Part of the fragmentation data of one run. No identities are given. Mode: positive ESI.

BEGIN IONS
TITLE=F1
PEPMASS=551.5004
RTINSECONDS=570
111.1167 30
115.0815 15
125.1349 13
171.0062 3
181.9362 6
225.2187 10
235.2439 10
297.0717 11
353.1912 10
361.3078 6
373.0846 5
383.0985 17
406.8527 9
409.3473 9
487.3417 11
491.8163 11
535.5610 10
547.8250 9
548.6361 8
549.2792 5
551.5020 100
END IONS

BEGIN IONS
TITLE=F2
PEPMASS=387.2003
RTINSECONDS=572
121.0524 14
283.1649 7
315.1817 7
341.1888 18
385.1978 8
385.2482 41
387.1961 100
END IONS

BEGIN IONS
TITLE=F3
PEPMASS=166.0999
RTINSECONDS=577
124.0811 16
166.0982 100
END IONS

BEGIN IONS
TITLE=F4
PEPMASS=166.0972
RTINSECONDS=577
124.0909 18
125.0690 13
166.1001 100
END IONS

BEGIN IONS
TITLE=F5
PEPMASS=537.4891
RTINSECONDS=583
98.0898 17
123.1184 15
184.1675 11
219.2117 10
282.2761 27
284.3036 13
285.7405 8
293.1415 12
299.3225 13
368.1225 6
371.2135 13
439.1410 12
475.3142 11
476.2904 10
489.8210 8
520.5413 11
522.3939 10
537.4817 100
END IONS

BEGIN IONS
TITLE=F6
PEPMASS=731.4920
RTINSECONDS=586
195.0022 100
215.1597 7
269.8669 3
372.0222 5
373.2147 3
374.9861 4
443.4091 6
501.3082 4
537.4908 16
538.4595 4
538.5113 16
539.5107 9
541.5300 4
560.4808 5
564.4789 5
595.8453 5
687.4471 4
707.4724 4
727.4554 4
729.3961 4
731.4836 93
END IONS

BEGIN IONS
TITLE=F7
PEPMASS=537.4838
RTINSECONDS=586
107.9679 12
123.1146 15
152.0806 12
226.9567 7
282.2749 36
284.2903 11
285.0113 14
287.8296 16
299.1222 9
299.2995 15
310.3219 7
335.2021 6
367.1700 18
369.1240 11
381.8049 6
475.2959 7
476.3063 10
489.8053 14
534.2608 7
535.2856 11
535.4716 9
537.4904 100
END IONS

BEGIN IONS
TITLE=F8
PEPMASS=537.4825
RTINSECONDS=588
171.1198 34
201.1145 27
214.9668 34
216.7983 37
239.1325 38
279.2257 21
282.2365 19
282.2815 100
333.0908 24
363.1678 17
427.7901 16
477.2841 11
490.8164 22
499.2737 20
535.5283 33
END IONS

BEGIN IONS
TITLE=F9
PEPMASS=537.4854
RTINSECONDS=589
107.9709 9
109.1000 17
127.1485 15
159.8874 10
215.7906 3
282.2283 17
282.2809 5
282.7108 9
283.2828 9
299.2994 13
302.1129 6
307.1074 14
477.2166 11
478.2848 10
489.7968 12
535.3655 11
537.4858 100
END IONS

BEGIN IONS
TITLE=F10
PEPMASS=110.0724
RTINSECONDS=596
88.0001 23
99.5123 100
101.9448 7
108.5164 14
110.0722 35
END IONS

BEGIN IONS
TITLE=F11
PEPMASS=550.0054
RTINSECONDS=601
113.9638 20
115.9598 100
133.9695 82
229.9318 27
236.9596 19
238.9540 24
245.9335 27
247.9222 30
250.9171 24
256.9613 20
258.9548 17
295.9317 19
321.9358 32
330.9561 16
339.9371 16
340.9221 18
508.9590 16
508.9825 16
526.9836 66
527.4941 19
529.5031 17
545.9653 20
END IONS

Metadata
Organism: Staphylococcus aureus
Instrument: maXis
Sample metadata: material: bacterial isolate extract; clinical group: atopic dermatitis; extract: ethyl acetate/methanol 50/50, SPE Oasis HLB
Project: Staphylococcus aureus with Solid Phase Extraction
